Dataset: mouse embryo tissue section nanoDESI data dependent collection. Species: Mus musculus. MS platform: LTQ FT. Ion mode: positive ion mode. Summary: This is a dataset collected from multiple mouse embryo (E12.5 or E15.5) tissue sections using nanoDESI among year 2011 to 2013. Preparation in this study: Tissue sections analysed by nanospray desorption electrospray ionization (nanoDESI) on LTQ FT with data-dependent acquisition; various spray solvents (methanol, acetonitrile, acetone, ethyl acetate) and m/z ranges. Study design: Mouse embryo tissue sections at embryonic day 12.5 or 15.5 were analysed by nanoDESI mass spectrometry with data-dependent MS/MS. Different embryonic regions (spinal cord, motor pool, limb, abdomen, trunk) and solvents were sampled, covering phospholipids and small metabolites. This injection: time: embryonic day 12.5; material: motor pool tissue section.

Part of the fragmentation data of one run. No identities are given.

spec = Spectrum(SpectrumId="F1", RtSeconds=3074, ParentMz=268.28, ms2=[(141.1042, 59), (163.0278, 257), (164.1706, 73), (170.0528, 88), (179.1369, 243), (181.0651, 960), (182.0078, 174), (183.2190, 59), (195.1737, 265), (197.1846, 91), (200.0256, 182), (201.0135, 84), (207.1695, 108), (208.2583, 64), (209.0468, 365), (210.1622, 90), (221.0768, 67), (222.1419, 124), (223.0607, 999), (224.0882, 335), (225.0904, 143), (232.0665, 86), (235.2275, 170), (236.1304, 113), (237.1264, 188), (249.1584, 225), (250.1350, 209), (251.0739, 176)])

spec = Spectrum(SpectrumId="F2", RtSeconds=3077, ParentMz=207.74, ms2=[(62.9964, 37), (68.9334, 50), (73.0354, 49), (78.9745, 47), (81.0143, 159), (90.9132, 41), (110.9870, 45), (121.1168, 46), (127.1241, 54), (129.1073, 73), (131.0928, 142), (133.1254, 39), (135.1063, 78), (140.1429, 45), (146.9170, 375), (148.0038, 269), (149.0251, 276), (150.0060, 139), (151.1020, 52), (161.1979, 68), (163.0614, 999), (163.9564, 63), (165.0459, 102), (175.1322, 457), (176.1720, 241), (189.0743, 293), (190.0283, 492), (191.1301, 137)])

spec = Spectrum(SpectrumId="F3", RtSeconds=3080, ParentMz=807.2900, ms2=[(413.3123, 13), (414.4639, 15), (415.4117, 24), (535.6239, 17), (549.4302, 20), (551.5693, 12), (601.5030, 16), (621.5033, 28), (622.5479, 153), (623.5577, 260), (624.5751, 124), (665.5395, 22), (719.6324, 46), (720.5627, 24), (728.5215, 12), (745.5695, 80), (746.5271, 707), (747.4755, 999), (748.4835, 305), (760.6337, 15), (762.6204, 22), (763.4750, 43), (764.4449, 17), (773.7043, 84), (774.7408, 38), (775.5929, 25), (788.6917, 32), (789.6659, 12)])

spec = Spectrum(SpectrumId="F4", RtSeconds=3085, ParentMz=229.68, ms2=[(82.9585, 57), (99.0467, 19), (109.0526, 10), (110.9853, 88), (116.0091, 12), (125.0659, 999), (127.1179, 91), (132.1358, 24), (139.1234, 62), (140.9578, 18), (143.0541, 29), (151.0469, 25), (155.0505, 42), (157.1767, 10), (159.1571, 23), (161.1024, 61), (169.0120, 47), (170.0758, 67), (171.0320, 23), (173.0256, 17), (185.0523, 81), (193.0708, 13), (197.0447, 123), (198.1642, 11), (198.9372, 33), (211.1106, 96), (212.2459, 85), (213.1427, 12)])

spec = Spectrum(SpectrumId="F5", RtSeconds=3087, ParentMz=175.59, ms2=[(60.0439, 403), (62.9872, 19), (70.1011, 49), (72.0416, 21), (87.0855, 16), (98.0795, 11), (100.9687, 14), (105.0930, 22), (108.0037, 25), (112.1161, 116), (114.1362, 55), (116.1557, 469), (119.0779, 46), (128.9693, 257), (130.1069, 510), (131.1524, 524), (134.1121, 68), (140.0676, 47), (141.0549, 11), (143.0248, 25), (147.0624, 501), (148.1688, 25), (157.0361, 840), (158.0288, 999), (159.0992, 138), (160.1134, 12), (174.0308, 13)])

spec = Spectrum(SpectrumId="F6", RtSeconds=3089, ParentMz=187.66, ms2=[(67.0686, 34), (69.0134, 163), (83.0514, 111), (84.9554, 33), (95.9596, 34), (101.0329, 52), (110.9696, 656), (111.8636, 47), (117.0889, 43), (120.1359, 62), (123.9283, 418), (125.0524, 268), (125.9048, 33), (127.0527, 143), (129.1166, 38), (131.0086, 136), (141.1847, 176), (141.8408, 257), (142.9689, 278), (145.0459, 79), (146.1394, 57), (152.1121, 38), (153.0677, 28), (155.0647, 999), (159.0504, 126), (169.0292, 444), (170.0325, 409), (171.1690, 440)])

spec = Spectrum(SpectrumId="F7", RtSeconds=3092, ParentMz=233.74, ms2=[(85.0320, 69), (96.9364, 999), (98.9500, 56), (100.9254, 56), (107.9886, 45), (129.1019, 49), (157.1296, 74), (159.2082, 43), (160.9865, 99), (161.9074, 42), (165.0503, 460), (166.0528, 45), (171.1806, 206), (173.1572, 222), (174.1443, 141), (175.1028, 345), (176.0672, 52), (187.0650, 268), (189.0695, 180), (191.0324, 94), (197.0192, 106), (201.0995, 162), (202.9276, 66), (205.0861, 69), (211.2365, 46), (215.1226, 868), (216.0849, 295), (217.0250, 110)])

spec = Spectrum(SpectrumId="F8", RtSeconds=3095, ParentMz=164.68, ms2=[(92.9882, 28), (102.0154, 15), (105.0684, 11), (107.0634, 12), (121.0428, 999), (147.0370, 108)])

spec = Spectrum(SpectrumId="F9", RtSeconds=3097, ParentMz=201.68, ms2=[(63.0380, 302), (81.0316, 56), (97.0271, 76), (107.9911, 217), (109.0713, 162), (113.1127, 64), (123.0440, 176), (124.0514, 68), (126.1327, 126), (129.0558, 131), (133.0471, 253), (134.0480, 321), (138.0565, 70), (141.0471, 911), (142.0648, 126), (143.0735, 88), (155.0979, 187), (156.0256, 117), (157.1155, 159), (159.1582, 243), (164.9720, 348), (166.0962, 66), (167.1240, 152), (169.0278, 499), (173.1096, 114), (183.0284, 999), (184.0359, 550), (185.1394, 205)])

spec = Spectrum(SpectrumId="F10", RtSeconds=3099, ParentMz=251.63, ms2=[(105.1268, 16), (114.9552, 81), (123.1026, 28), (125.0361, 36), (135.0707, 84), (137.1615, 17), (141.0306, 46), (149.1839, 20), (154.1576, 24), (163.0950, 55), (165.1576, 18), (166.0759, 19), (167.0327, 28), (175.1138, 38), (179.0382, 172), (183.2027, 49), (189.0661, 23), (191.0580, 185), (193.0153, 409), (194.9164, 42), (205.1516, 104), (207.0993, 999), (208.1441, 44), (215.1126, 47), (219.2258, 152), (221.1501, 22), (233.0933, 312), (234.1856, 32)])

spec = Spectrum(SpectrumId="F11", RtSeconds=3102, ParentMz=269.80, ms2=[(134.0929, 112), (135.1466, 567), (150.9118, 256), (157.1764, 162), (165.0829, 258), (169.0785, 129), (180.0585, 127), (181.0136, 319), (183.0797, 336), (193.0156, 155), (194.1796, 151), (195.1675, 181), (197.0421, 360), (201.0597, 894), (201.9842, 120), (208.9799, 769), (211.1113, 157), (212.8570, 129), (223.0169, 474), (224.0490, 108), (225.0678, 982), (227.0358, 113), (233.1234, 278), (237.1953, 994), (241.0980, 113), (251.1284, 999), (252.0385, 212), (253.1087, 136)])

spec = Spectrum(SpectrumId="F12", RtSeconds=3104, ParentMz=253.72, ms2=[(122.9715, 268), (134.9720, 167), (149.1102, 116), (152.1275, 696), (163.0085, 113), (164.0420, 274), (165.0566, 106), (167.0830, 359), (179.1394, 316), (181.0586, 259), (184.9786, 199), (185.9339, 578), (193.0284, 518), (194.2462, 167), (195.0348, 492), (197.1090, 135), (207.0695, 513), (208.0475, 332), (209.1423, 999), (211.1437, 224), (215.0665, 108), (217.1565, 235), (221.1375, 533), (223.1901, 130), (225.0970, 274), (235.0265, 859), (236.0529, 283), (237.1642, 113)])
